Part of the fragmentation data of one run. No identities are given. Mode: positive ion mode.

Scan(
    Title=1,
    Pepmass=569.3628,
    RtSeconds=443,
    mz_array=[569.360,540.858,540.353,535.303,533.844,533.355,361.189,313.200,303.142,238.122,175.137,166.100,165.097,149.101,117.097,99.085],
    intensity_array=[1.00,0.02,0.02,0.02,0.02,0.03,0.01,0.01,0.01,0.01,0.02,0.01,0.08,0.01,0.03,0.02]
)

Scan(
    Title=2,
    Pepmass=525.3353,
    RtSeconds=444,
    mz_array=[525.335,505.310,496.834,496.331,489.330,455.149,389.211,355.221,341.306,184.078,175.138,125.006,117.096,117.060,104.112],
    intensity_array=[1.00,0.02,0.04,0.03,0.02,0.01,0.01,0.02,0.02,0.26,0.02,0.02,0.02,0.02,0.06]
)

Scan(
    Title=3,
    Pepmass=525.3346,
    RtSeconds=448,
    mz_array=[525.335,523.321,522.321,505.306,496.331,489.330,447.259,355.219,341.308,331.173,184.077,117.096,117.060,104.113],
    intensity_array=[1.00,0.03,0.03,0.01,0.05,0.01,0.03,0.02,0.04,0.01,0.15,0.04,0.01,0.06]
)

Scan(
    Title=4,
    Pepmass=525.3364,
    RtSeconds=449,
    mz_array=[525.336,523.331,522.319,496.831,496.333,483.382,455.141,447.260,374.224,342.309,341.319,331.176,313.201,184.078,131.075,117.097,104.113],
    intensity_array=[1.00,0.03,0.02,0.06,0.07,0.04,0.02,0.05,0.02,0.02,0.05,0.03,0.03,0.24,0.03,0.04,0.07]
)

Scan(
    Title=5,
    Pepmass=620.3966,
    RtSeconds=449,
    mz_array=[620.396,617.438,617.376,591.402,585.885,585.398,584.889,584.386,540.006,371.215,353.203,321.244,255.162,233.182,175.136,131.076,117.098,103.081],
    intensity_array=[1.00,0.02,0.02,0.03,0.01,0.02,0.08,0.13,0.02,0.04,0.05,0.08,0.01,0.01,0.02,0.08,0.03,0.01]
)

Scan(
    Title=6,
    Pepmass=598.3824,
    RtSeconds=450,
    mz_array=[598.382,564.371,563.376,562.873,562.371,535.308,533.338,477.286,303.147,299.261,279.239,175.138,157.109,133.088,131.075,117.096,89.067,81.077],
    intensity_array=[1.00,0.01,0.02,0.10,0.09,0.01,0.01,0.01,0.01,0.01,0.02,0.03,0.01,0.01,0.06,0.04,0.01,0.01]
)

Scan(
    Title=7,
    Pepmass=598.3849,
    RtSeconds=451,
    mz_array=[598.384,593.362,569.881,569.378,563.878,563.380,562.875,562.372,457.329,419.231,303.141,299.260,233.181,175.137,131.075,123.049,117.097,103.045],
    intensity_array=[1.00,0.01,0.02,0.02,0.01,0.02,0.03,0.05,0.01,0.01,0.01,0.01,0.01,0.02,0.03,0.01,0.03,0.01]
)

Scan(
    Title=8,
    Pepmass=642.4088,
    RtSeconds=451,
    mz_array=[642.410,623.357,613.911,613.405,606.899,606.395,507.278,449.240,391.199,389.254,343.223,333.154,233.176,175.139,157.131,131.076,117.098,103.044],
    intensity_array=[1.00,0.01,0.01,0.03,0.02,0.01,0.02,0.01,0.01,0.01,0.01,0.02,0.02,0.03,0.01,0.03,0.03,0.01]
)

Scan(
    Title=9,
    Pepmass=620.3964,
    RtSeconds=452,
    mz_array=[620.395,617.351,591.896,591.394,585.385,584.883,584.378,540.003,521.299,389.257,321.245,313.202,233.180,186.129,175.138,131.076,117.096,108.093],
    intensity_array=[1.00,0.01,0.02,0.02,0.01,0.02,0.03,0.01,0.01,0.02,0.01,0.01,0.01,0.01,0.03,0.03,0.03,0.01]
)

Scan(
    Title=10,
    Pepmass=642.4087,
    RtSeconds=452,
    mz_array=[642.409,623.363,614.406,613.909,613.408,606.906,606.387,565.321,507.280,391.195,313.206,186.129,175.138,157.127,131.077,117.098,115.083,103.046],
    intensity_array=[1.00,0.02,0.02,0.02,0.02,0.01,0.02,0.01,0.01,0.01,0.01,0.01,0.03,0.01,0.01,0.03,0.01,0.01]
)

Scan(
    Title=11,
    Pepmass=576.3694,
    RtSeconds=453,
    mz_array=[576.370,549.324,547.862,547.370,541.355,540.858,540.360,447.298,389.254,375.204,233.180,175.138,147.073,131.074,117.096,108.091,99.086,59.057],
    intensity_array=[1.00,0.01,0.01,0.02,0.01,0.02,0.04,0.01,0.01,0.01,0.01,0.01,0.01,0.01,0.02,0.01,0.01,0.01]
)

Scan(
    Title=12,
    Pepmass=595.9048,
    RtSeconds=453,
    mz_array=[594.351,593.361,569.880,569.378,562.873,562.375,419.223,361.190,313.204,233.178,193.070,175.138,175.057,157.109,131.078,117.096,108.090,103.043],
    intensity_array=[0.19,0.34,0.58,0.68,0.23,0.44,0.25,0.31,0.21,0.44,0.25,0.78,0.18,0.19,0.19,1.00,0.17,0.36]
)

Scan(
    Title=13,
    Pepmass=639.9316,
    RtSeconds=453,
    mz_array=[636.926,636.423,623.357,613.405,606.906,606.368,507.276,391.192,333.152,331.212,291.226,175.138,158.080,157.109,131.075,117.099,99.087],
    intensity_array=[0.52,1.00,0.38,0.74,0.24,0.45,0.39,0.29,0.25,0.28,0.24,0.53,0.21,0.25,0.24,0.48,0.38]
)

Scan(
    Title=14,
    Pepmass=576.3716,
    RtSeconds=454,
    mz_array=[576.370,549.320,547.870,547.368,540.360,491.291,433.242,375.199,371.241,317.159,313.198,276.066,233.178,175.138,157.111,117.096,103.045,87.050],
    intensity_array=[1.00,0.01,0.02,0.02,0.01,0.01,0.01,0.01,0.01,0.01,0.01,0.02,0.01,0.01,0.01,0.03,0.01,0.01]
)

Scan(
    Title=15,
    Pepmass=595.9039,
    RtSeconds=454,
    mz_array=[594.348,593.348,592.393,570.383,569.883,569.385,562.369,477.273,419.225,361.180,331.215,313.199,233.177,175.138,157.126,117.096,103.044,99.086],
    intensity_array=[0.24,0.24,0.36,0.24,0.40,0.89,0.47,0.30,0.59,0.30,0.31,0.24,0.23,0.66,0.33,1.00,0.40,0.37]
)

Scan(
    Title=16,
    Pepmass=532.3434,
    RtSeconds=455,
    mz_array=[532.343,530.365,529.348,497.845,497.338,496.838,496.332,461.280,447.291,403.237,230.125,131.077],
    intensity_array=[1.00,0.02,0.01,0.02,0.10,0.29,0.40,0.02,0.02,0.02,0.02,0.05]
)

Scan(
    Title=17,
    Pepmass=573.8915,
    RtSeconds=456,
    mz_array=[547.871,547.368,540.867,540.360,491.286,433.246,375.201,331.215,317.162,313.206,276.069,255.162,233.182,175.137,157.124,117.097,108.090,103.045],
    intensity_array=[0.61,0.88,0.23,0.24,0.52,0.25,0.49,0.23,0.36,0.26,0.35,0.35,0.35,0.54,0.21,1.00,0.22,0.48]
)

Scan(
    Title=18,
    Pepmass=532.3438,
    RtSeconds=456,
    mz_array=[532.344,529.359,497.837,497.334,496.835,496.333,175.137,131.075],
    intensity_array=[1.00,0.03,0.03,0.10,0.35,0.55,0.03,0.07]
)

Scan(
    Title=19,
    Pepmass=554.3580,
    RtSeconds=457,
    mz_array=[554.355,526.353,525.856,525.350,519.338,518.841,518.353,447.257,389.257,389.216,331.216,175.138,117.096,87.050,81.074],
    intensity_array=[1.00,0.02,0.02,0.05,0.01,0.02,0.04,0.01,0.01,0.01,0.01,0.02,0.03,0.02,0.01]
)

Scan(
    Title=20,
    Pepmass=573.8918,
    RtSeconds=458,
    mz_array=[549.325,547.868,547.372,491.285,447.272,433.241,389.254,375.206,317.158,233.178,175.138,133.092,118.100,117.098,103.043,87.050],
    intensity_array=[0.38,0.46,0.45,0.26,0.26,0.57,0.31,0.62,0.30,0.27,0.53,0.61,0.24,1.00,0.34,0.25]
)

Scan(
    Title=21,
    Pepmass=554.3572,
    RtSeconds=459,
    mz_array=[554.356,551.334,525.857,525.355,518.364,505.300,487.344,447.260,389.252,389.214,331.215,331.177,175.138,117.098,117.060,99.089,87.050,81.037],
    intensity_array=[1.00,0.01,0.03,0.07,0.01,0.02,0.01,0.02,0.02,0.02,0.01,0.02,0.03,0.03,0.02,0.01,0.01,0.01]
)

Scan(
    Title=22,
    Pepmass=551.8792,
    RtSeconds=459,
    mz_array=[550.324,525.854,525.353,518.346,447.249,390.216,389.256,389.223,313.198,291.224,233.180,175.139,157.127,117.096,117.058,115.081,108.095,81.040],
    intensity_array=[0.22,0.44,1.00,0.22,0.37,0.22,0.33,0.36,0.29,0.24,0.20,0.35,0.25,0.63,0.30,0.19,0.21,0.24]
)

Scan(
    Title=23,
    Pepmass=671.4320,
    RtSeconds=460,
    mz_array=[671.432,669.424,667.432,636.415,635.917,635.420,606.894,507.284,233.176,222.140,133.088,132.078,131.075,103.081],
    intensity_array=[1.00,0.03,0.02,0.06,0.08,0.19,0.02,0.03,0.02,0.03,0.02,0.03,0.12,0.06]
)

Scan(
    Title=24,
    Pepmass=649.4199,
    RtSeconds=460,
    mz_array=[649.416,647.423,645.889,614.415,613.909,613.837,613.404,613.316,259.143,247.171,193.116,189.119,175.139,132.084,131.077,117.096,103.079,99.086],
    intensity_array=[1.00,0.04,0.02,0.07,0.15,0.02,0.21,0.02,0.02,0.02,0.02,0.02,0.02,0.02,0.17,0.04,0.02,0.02]
)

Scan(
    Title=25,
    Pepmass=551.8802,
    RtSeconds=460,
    mz_array=[548.859,526.358,525.859,525.353,505.298,447.267,389.247,331.175,313.200,255.164,233.178,131.075,117.096,117.059],
    intensity_array=[0.16,0.18,0.77,1.00,0.23,0.38,0.36,0.36,0.21,0.25,0.17,0.29,0.44,0.33]
)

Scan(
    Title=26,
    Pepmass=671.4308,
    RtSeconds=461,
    mz_array=[671.429,669.423,668.428,636.421,635.925,635.419,293.215,255.162,175.138,131.076,117.096],
    intensity_array=[1.00,0.01,0.02,0.01,0.04,0.05,0.02,0.02,0.05,0.04,0.04]
)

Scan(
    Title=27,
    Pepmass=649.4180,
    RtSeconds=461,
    mz_array=[649.416,647.395,646.396,614.410,613.904,613.410,390.262,335.259,233.180,189.121,175.140,132.079,131.076,117.098,103.079,103.048],
    intensity_array=[1.00,0.02,0.03,0.04,0.09,0.08,0.01,0.02,0.03,0.01,0.04,0.02,0.05,0.02,0.03,0.02]
)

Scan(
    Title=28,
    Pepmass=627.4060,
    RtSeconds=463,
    mz_array=[627.403,598.896,598.399,592.395,591.896,591.396,535.314,361.189,331.219,327.186,317.189,233.186,201.107,175.138,157.131,131.076,117.097,99.087],
    intensity_array=[1.00,0.01,0.01,0.02,0.04,0.06,0.01,0.01,0.01,0.01,0.01,0.02,0.01,0.03,0.01,0.05,0.03,0.01]
)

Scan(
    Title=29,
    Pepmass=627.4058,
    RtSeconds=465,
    mz_array=[627.404,599.396,598.902,598.399,593.352,591.893,591.389,535.309,371.242,255.158,233.179,175.138,131.076,117.099,108.092,103.045,99.087,81.038],
    intensity_array=[1.00,0.01,0.01,0.02,0.01,0.01,0.01,0.02,0.01,0.01,0.02,0.03,0.01,0.03,0.01,0.01,0.01,0.01]
)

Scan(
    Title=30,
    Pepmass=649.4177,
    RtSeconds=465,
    mz_array=[649.417,637.379,621.419,620.915,620.416,579.335,521.296,463.250,405.209,347.173,313.199,233.177,175.138,163.103,157.110,117.096,103.046,99.085],
    intensity_array=[1.00,0.01,0.01,0.02,0.04,0.02,0.01,0.02,0.01,0.02,0.02,0.02,0.02,0.01,0.01,0.04,0.01,0.01]
)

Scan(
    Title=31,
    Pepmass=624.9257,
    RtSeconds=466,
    mz_array=[623.030,622.030,621.416,598.906,598.402,593.356,540.011,536.316,535.309,477.269,419.229,389.255,361.185,233.178,186.129,175.139,117.097,103.044],
    intensity_array=[0.14,1.00,0.09,0.13,0.20,0.14,0.11,0.09,0.12,0.16,0.14,0.14,0.17,0.22,0.09,0.35,0.34,0.13]
)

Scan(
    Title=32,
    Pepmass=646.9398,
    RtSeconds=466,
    mz_array=[645.426,643.934,643.430,637.375,621.412,620.918,620.411,579.336,471.384,405.217,389.252,331.218,175.137,157.127,157.108,117.097,115.082,103.043],
    intensity_array=[0.25,0.30,1.00,0.31,0.30,0.42,0.33,0.23,0.31,0.24,0.34,0.20,0.35,0.20,0.22,0.68,0.27,0.22]
)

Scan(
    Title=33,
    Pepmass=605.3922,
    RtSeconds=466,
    mz_array=[605.390,603.437,602.381,576.885,576.387,569.387,491.290,433.242,375.204,317.159,299.145,233.179,175.137,165.094,117.098,108.093,103.045,87.051],
    intensity_array=[1.00,0.01,0.01,0.02,0.03,0.01,0.01,0.02,0.01,0.01,0.01,0.01,0.03,0.02,0.03,0.01,0.03,0.01]
)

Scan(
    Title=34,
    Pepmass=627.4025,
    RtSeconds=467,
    mz_array=[627.404,598.901,598.399,593.350,591.395,535.312,477.269,419.224,361.185,313.203,303.143,233.177,186.129,175.137,157.109,117.096,103.045,99.087],
    intensity_array=[1.00,0.02,0.03,0.02,0.01,0.02,0.01,0.02,0.02,0.01,0.01,0.01,0.01,0.01,0.01,0.03,0.01,0.01]
)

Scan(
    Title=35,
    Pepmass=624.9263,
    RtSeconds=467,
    mz_array=[623.028,622.029,621.433,598.914,598.401,593.356,540.012,535.307,477.271,419.226,361.185,313.203,303.144,233.179,175.138,157.128,117.097,103.046],
    intensity_array=[0.14,1.00,0.09,0.11,0.17,0.11,0.09,0.12,0.16,0.15,0.13,0.11,0.08,0.11,0.28,0.09,0.28,0.23]
)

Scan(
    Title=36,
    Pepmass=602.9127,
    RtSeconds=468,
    mz_array=[599.400,576.895,576.393,549.314,491.285,447.301,433.242,389.248,375.203,317.164,313.204,233.175,175.138,157.108,117.097,108.092,103.045,87.050],
    intensity_array=[0.21,0.45,0.47,0.23,0.34,0.19,0.43,0.22,0.32,0.26,0.19,0.26,0.68,0.29,1.00,0.25,0.53,0.32]
)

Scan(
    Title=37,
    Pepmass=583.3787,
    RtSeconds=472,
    mz_array=[583.378,563.347,555.376,554.882,554.374,505.338,505.303,448.264,447.258,389.249,389.218,331.207,331.170,313.201,255.159,175.137,117.095,117.060],
    intensity_array=[1.00,0.02,0.02,0.04,0.06,0.01,0.02,0.01,0.01,0.01,0.02,0.01,0.01,0.01,0.01,0.03,0.04,0.02]
)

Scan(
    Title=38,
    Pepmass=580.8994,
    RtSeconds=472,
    mz_array=[564.345,563.343,561.358,555.378,554.874,554.372,547.370,505.313,447.258,429.289,389.223,331.180,313.199,175.137,175.102,157.127,117.096,117.058],
    intensity_array=[0.33,0.44,0.24,0.45,0.62,1.00,0.27,0.32,0.85,0.32,0.71,0.36,0.23,0.67,0.25,0.31,0.77,0.63]
)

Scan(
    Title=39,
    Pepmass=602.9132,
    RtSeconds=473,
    mz_array=[601.405,600.421,599.401,576.388,542.694,491.291,375.209,157.106,131.076,117.097,103.044,99.088],
    intensity_array=[0.35,0.35,0.47,0.39,0.37,0.43,0.52,0.32,0.40,1.00,0.48,0.60]
)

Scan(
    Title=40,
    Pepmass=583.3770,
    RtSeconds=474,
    mz_array=[583.376,563.341,555.372,554.878,554.373,505.305,447.291,447.267,389.255,389.217,331.180,175.138,157.131,157.109,131.073,117.096,117.060,99.087],
    intensity_array=[1.00,0.01,0.01,0.03,0.03,0.02,0.01,0.01,0.01,0.02,0.02,0.02,0.01,0.01,0.01,0.02,0.02,0.01]
)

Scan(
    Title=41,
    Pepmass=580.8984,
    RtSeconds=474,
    mz_array=[577.391,563.332,555.379,554.877,554.375,505.300,447.261,389.254,389.221,371.245,331.179,313.199,233.179,175.139,157.129,117.097,117.061,99.086],
    intensity_array=[0.33,0.32,0.30,0.78,1.00,0.35,0.37,0.28,0.44,0.18,0.26,0.28,0.27,0.46,0.16,0.73,0.35,0.18]
)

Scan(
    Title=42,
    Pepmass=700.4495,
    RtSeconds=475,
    mz_array=[700.450,681.404,623.352,565.324,449.243,447.296,333.156,331.214,313.209,275.110,233.179,186.127,175.139,157.129,133.091,117.096,115.081,103.045],
    intensity_array=[1.00,0.02,0.02,0.02,0.01,0.01,0.01,0.01,0.02,0.01,0.02,0.02,0.05,0.03,0.01,0.02,0.01,0.02]
)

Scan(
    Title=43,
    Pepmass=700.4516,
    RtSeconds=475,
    mz_array=[700.451,671.948,664.443,623.361,565.321,507.279,449.237,391.199,389.250,333.154,313.206,233.180,186.130,175.138,158.080,157.109,117.097,115.082],
    intensity_array=[1.00,0.02,0.01,0.01,0.02,0.02,0.02,0.01,0.02,0.02,0.01,0.02,0.01,0.06,0.02,0.03,0.04,0.02]
)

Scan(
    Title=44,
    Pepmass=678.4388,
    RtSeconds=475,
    mz_array=[678.437,649.942,649.439,642.426,637.379,579.342,389.259,347.175,313.204,233.179,189.116,186.129,175.137,131.075,117.096,108.092,103.045,99.086],
    intensity_array=[1.00,0.02,0.02,0.01,0.02,0.02,0.02,0.02,0.01,0.02,0.01,0.02,0.03,0.02,0.05,0.01,0.01,0.02]
)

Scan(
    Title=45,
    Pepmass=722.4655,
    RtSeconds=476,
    mz_array=[722.464,719.463,693.960,693.450,667.389,435.221,389.252,377.184,371.241,319.144,313.204,233.180,186.127,175.137,157.108,117.097,103.046,99.087],
    intensity_array=[1.00,0.01,0.02,0.01,0.02,0.02,0.02,0.01,0.02,0.02,0.02,0.02,0.03,0.06,0.02,0.06,0.02,0.02]
)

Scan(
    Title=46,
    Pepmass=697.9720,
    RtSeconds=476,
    mz_array=[694.959,694.464,681.406,671.944,671.449,623.358,565.327,449.239,391.191,389.257,333.155,233.179,175.137,157.127,117.096,115.080,103.045,99.087],
    intensity_array=[0.24,0.93,0.32,0.29,0.32,0.30,0.32,0.34,0.29,0.24,0.18,0.41,0.61,0.22,1.00,0.21,0.18,0.20]
)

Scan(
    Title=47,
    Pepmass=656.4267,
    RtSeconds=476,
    mz_array=[656.424,651.403,627.423,620.916,620.413,593.352,505.338,477.268,447.293,419.227,361.182,331.209,233.180,175.138,131.075,117.096,115.080,103.044],
    intensity_array=[1.00,0.02,0.01,0.01,0.01,0.02,0.01,0.01,0.01,0.01,0.01,0.01,0.01,0.04,0.02,0.04,0.01,0.01]
)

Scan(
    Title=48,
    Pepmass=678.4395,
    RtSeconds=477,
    mz_array=[678.437,649.940,649.435,637.378,579.331,521.296,463.258,405.212,387.237,347.170,313.202,233.182,175.137,157.128,117.097,115.080,103.045,99.087],
    intensity_array=[1.00,0.01,0.01,0.01,0.02,0.01,0.02,0.01,0.01,0.02,0.02,0.02,0.04,0.01,0.05,0.01,0.02,0.01]
)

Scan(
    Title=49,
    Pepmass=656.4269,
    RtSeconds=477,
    mz_array=[656.424,653.397,627.416,620.915,620.417,593.350,535.314,477.269,447.293,419.227,389.253,361.188,233.178,186.130,175.138,157.126,117.097,103.044],
    intensity_array=[1.00,0.01,0.02,0.01,0.01,0.02,0.02,0.02,0.01,0.01,0.01,0.02,0.01,0.01,0.04,0.02,0.05,0.02]
)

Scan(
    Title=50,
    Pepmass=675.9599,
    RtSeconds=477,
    mz_array=[672.448,649.932,649.434,637.377,579.338,521.297,463.250,447.292,405.211,331.212,233.178,186.131,175.139,157.128,117.097,103.045,99.086,87.050],
    intensity_array=[0.24,0.28,0.20,0.24,0.29,0.20,0.29,0.20,0.29,0.25,0.26,0.27,0.72,0.21,1.00,0.27,0.21,0.25]
)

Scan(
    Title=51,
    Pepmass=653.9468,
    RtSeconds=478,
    mz_array=[651.400,650.437,627.928,627.427,593.342,535.314,447.293,419.226,361.188,313.202,233.180,186.130,175.138,157.126,117.096,115.082,103.044,99.086],
    intensity_array=[0.47,0.21,0.23,0.37,0.21,0.19,0.20,0.27,0.32,0.19,0.46,0.36,0.63,0.21,1.00,0.25,0.33,0.19]
)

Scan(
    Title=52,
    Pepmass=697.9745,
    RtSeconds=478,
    mz_array=[695.465,694.967,694.463,693.961,671.951,671.451,664.421,565.320,449.236,391.199,389.253,367.199,233.179,186.129,175.136,157.127,117.097,103.046],
    intensity_array=[0.20,0.56,1.00,0.22,0.13,0.24,0.13,0.16,0.19,0.15,0.12,0.23,0.20,0.25,0.42,0.13,0.47,0.21]
)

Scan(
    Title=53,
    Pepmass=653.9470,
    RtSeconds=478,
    mz_array=[652.403,651.397,627.926,627.421,593.352,535.308,477.269,419.227,389.251,361.187,233.179,175.137,157.109,147.072,117.097,103.046,99.087,87.049],
    intensity_array=[0.34,0.34,0.41,0.34,0.33,0.39,0.34,0.55,0.30,0.48,0.42,0.60,0.37,0.27,1.00,0.51,0.30,0.30]
)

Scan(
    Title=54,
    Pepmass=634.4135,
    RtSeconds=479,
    mz_array=[634.411,607.365,605.410,549.329,491.281,433.242,375.204,331.212,313.204,186.128,175.137,161.085,157.128,117.097,108.092,103.044,99.086,87.051],
    intensity_array=[1.00,0.01,0.01,0.02,0.02,0.01,0.02,0.01,0.01,0.01,0.03,0.01,0.01,0.03,0.01,0.02,0.01,0.01]
)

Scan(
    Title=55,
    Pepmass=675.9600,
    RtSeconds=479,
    mz_array=[672.956,672.455,649.944,579.339,521.299,463.242,447.297,405.211,389.253,313.204,233.183,186.128,175.139,157.129,117.097,115.080,103.043,99.086],
    intensity_array=[0.29,1.00,0.25,0.32,0.17,0.23,0.15,0.17,0.25,0.25,0.15,0.15,0.33,0.16,0.58,0.16,0.20,0.23]
)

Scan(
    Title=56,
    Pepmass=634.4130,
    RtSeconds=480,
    mz_array=[634.411,607.374,605.914,605.412,549.333,505.337,491.284,433.248,389.251,375.204,317.157,313.202,186.128,175.138,117.096,115.081,103.045,99.086],
    intensity_array=[1.00,0.02,0.01,0.02,0.01,0.01,0.01,0.02,0.02,0.02,0.01,0.01,0.01,0.02,0.03,0.01,0.02,0.01]
)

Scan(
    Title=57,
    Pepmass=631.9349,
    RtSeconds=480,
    mz_array=[628.438,607.369,605.410,549.322,491.283,434.246,433.240,389.253,375.202,313.200,233.177,175.137,157.128,157.110,117.097,115.081,103.044,99.086],
    intensity_array=[0.28,0.31,0.51,0.34,0.32,0.24,0.25,0.33,0.54,0.35,0.41,0.86,0.49,0.35,1.00,0.24,0.51,0.28]
)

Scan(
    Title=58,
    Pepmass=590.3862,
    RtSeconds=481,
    mz_array=[590.384,587.426,569.323,555.379,554.876,554.374,447.293,403.235,389.256,327.174,131.075,117.098],
    intensity_array=[1.00,0.07,0.03,0.09,0.21,0.38,0.03,0.02,0.03,0.02,0.07,0.05]
)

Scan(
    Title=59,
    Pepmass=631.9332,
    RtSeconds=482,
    mz_array=[629.438,628.923,628.431,605.916,605.410,549.322,491.283,447.296,433.241,389.255,375.198,331.209,233.179,175.138,161.087,157.109,117.097,103.043],
    intensity_array=[0.34,0.31,0.61,0.30,0.77,0.76,0.51,0.30,0.59,0.53,0.43,0.36,0.36,0.97,0.30,0.52,1.00,0.46]
)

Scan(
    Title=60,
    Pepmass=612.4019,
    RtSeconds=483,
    mz_array=[612.399,609.365,593.396,584.400,583.900,583.398,563.350,505.301,447.258,389.221,331.216,331.179,313.205,279.235,175.136,175.099,117.098,99.086],
    intensity_array=[1.00,0.01,0.01,0.02,0.02,0.03,0.01,0.02,0.01,0.01,0.01,0.01,0.01,0.01,0.02,0.01,0.02,0.02]
)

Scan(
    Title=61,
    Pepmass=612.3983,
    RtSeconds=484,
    mz_array=[612.398,584.408,583.893,583.395,563.350,447.261,389.256,389.219,331.177,313.198,279.235,233.181,175.137,157.125,157.110,117.097,117.060,99.086],
    intensity_array=[1.00,0.02,0.02,0.04,0.01,0.02,0.01,0.02,0.01,0.01,0.02,0.01,0.02,0.01,0.01,0.03,0.02,0.01]
)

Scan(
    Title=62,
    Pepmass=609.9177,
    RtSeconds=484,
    mz_array=[606.402,583.902,583.391,563.338,505.292,447.290,447.259,389.223,371.240,331.213,313.201,279.237,233.182,186.128,175.139,175.101,117.096,117.061],
    intensity_array=[0.23,0.55,1.00,0.27,0.27,0.28,0.32,0.35,0.30,0.25,0.27,0.25,0.21,0.24,0.62,0.26,0.74,0.57]
)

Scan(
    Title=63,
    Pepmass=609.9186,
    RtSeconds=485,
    mz_array=[607.062,606.412,584.400,583.898,583.397,563.341,505.301,447.291,447.259,389.253,389.216,313.202,233.179,175.136,157.126,157.111,117.096,117.062],
    intensity_array=[0.26,0.25,0.35,0.66,0.89,0.60,0.50,0.41,0.56,0.38,0.78,0.29,0.40,0.48,0.33,0.26,1.00,0.40]
)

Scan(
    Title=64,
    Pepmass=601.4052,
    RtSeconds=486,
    mz_array=[599.444,599.368,598.382,563.343,505.301,447.260,389.217,355.219,338.211,337.208,331.212,325.216,320.206,319.199,175.138,117.097,117.060,115.083],
    intensity_array=[0.06,0.06,0.07,0.12,0.16,0.15,0.09,0.07,0.18,1.00,0.05,0.14,0.07,0.32,0.08,0.12,0.12,0.08]
)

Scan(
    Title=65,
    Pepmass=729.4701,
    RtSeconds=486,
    mz_array=[729.471,681.411,565.313,507.278,449.237,447.298,391.198,389.255,331.213,313.208,291.223,233.184,186.129,175.139,157.127,117.096,115.080,99.087],
    intensity_array=[1.00,0.02,0.02,0.03,0.02,0.03,0.02,0.03,0.02,0.02,0.02,0.02,0.03,0.08,0.02,0.09,0.02,0.02]
)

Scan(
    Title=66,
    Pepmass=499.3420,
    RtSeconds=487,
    mz_array=[499.342,497.352],
    intensity_array=[1.00,0.08]
)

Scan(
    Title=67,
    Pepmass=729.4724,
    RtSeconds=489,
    mz_array=[729.472,681.409,623.361,565.322,507.283,449.238,447.291,391.201,389.256,233.177,186.130,175.138,157.127,157.109,117.097,108.092,103.045,99.086],
    intensity_array=[1.00,0.02,0.03,0.02,0.02,0.03,0.02,0.01,0.02,0.02,0.03,0.05,0.02,0.02,0.08,0.02,0.02,0.02]
)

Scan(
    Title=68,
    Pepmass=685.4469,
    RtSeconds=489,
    mz_array=[685.446,656.944,651.397,593.354,535.311,477.272,419.226,389.253,361.187,331.214,313.199,233.179,186.130,175.137,157.128,157.107,117.096,103.045],
    intensity_array=[1.00,0.01,0.02,0.02,0.02,0.02,0.02,0.02,0.02,0.01,0.02,0.02,0.02,0.03,0.02,0.02,0.06,0.02]
)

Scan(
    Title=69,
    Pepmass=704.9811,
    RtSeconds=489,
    mz_array=[701.474,695.423,637.374,579.327,463.252,447.296,389.259,347.171,331.213,313.200,233.180,186.129,175.137,157.126,157.111,117.098,115.080,103.043],
    intensity_array=[0.42,0.45,0.38,0.25,0.35,0.31,0.37,0.35,0.30,0.28,0.47,0.33,0.97,0.24,0.30,1.00,0.41,0.31]
)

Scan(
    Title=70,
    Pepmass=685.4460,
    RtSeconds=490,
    mz_array=[685.445,656.441,651.392,593.352,535.313,477.268,447.297,419.228,389.257,361.189,313.204,233.180,186.128,175.138,157.128,157.109,117.096,103.045],
    intensity_array=[1.00,0.02,0.02,0.02,0.02,0.02,0.02,0.02,0.02,0.01,0.01,0.03,0.01,0.04,0.02,0.02,0.05,0.02]
)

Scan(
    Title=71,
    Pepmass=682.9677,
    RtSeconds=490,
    mz_array=[679.462,651.394,593.348,535.309,477.268,419.229,389.258,361.184,313.199,233.181,205.111,175.139,157.128,157.108,117.097,115.080,103.045,87.051],
    intensity_array=[0.34,0.30,0.19,0.33,0.24,0.29,0.29,0.25,0.18,0.21,0.21,0.52,0.27,0.23,1.00,0.19,0.24,0.17]
)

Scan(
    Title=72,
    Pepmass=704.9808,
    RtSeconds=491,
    mz_array=[701.971,701.471,700.972,695.418,637.377,579.335,463.253,405.214,389.255,233.180,186.132,175.138,157.129,157.107,117.096,115.080,103.045,99.087],
    intensity_array=[0.40,0.67,0.26,0.20,0.25,0.16,0.18,0.24,0.21,0.39,0.25,0.41,0.21,0.29,1.00,0.18,0.33,0.22]
)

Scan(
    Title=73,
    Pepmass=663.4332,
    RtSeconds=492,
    mz_array=[663.432,634.937,634.426,607.369,549.325,491.288,447.294,433.242,389.257,375.204,313.202,233.179,186.129,175.137,161.087,117.096,103.045,99.086],
    intensity_array=[1.00,0.01,0.02,0.02,0.02,0.02,0.01,0.02,0.01,0.02,0.01,0.02,0.02,0.04,0.01,0.04,0.02,0.01]
)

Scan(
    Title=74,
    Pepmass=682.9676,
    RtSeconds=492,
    mz_array=[679.962,679.454,656.443,651.398,593.361,535.315,477.270,447.295,331.213,313.204,233.180,186.129,175.139,157.125,157.110,117.096,103.044,99.087],
    intensity_array=[0.31,0.72,0.23,0.42,0.25,0.27,0.37,0.29,0.24,0.25,0.39,0.25,0.76,0.23,0.27,1.00,0.32,0.25]
)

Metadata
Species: Mus musculus
MS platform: impact
Study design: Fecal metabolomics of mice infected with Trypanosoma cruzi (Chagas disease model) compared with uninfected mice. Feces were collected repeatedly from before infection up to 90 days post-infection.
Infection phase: post
Material: feces
Extract: 50% methanol
Latitude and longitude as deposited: 32.84 N, 117.26 W
Time: day 49 post-infection
Method: LC-MS C18 positive ESI, maXis Impact
Treatment: Trypanosoma cruzi infection (CL+Luc)
Health: Chagas disease (infected)
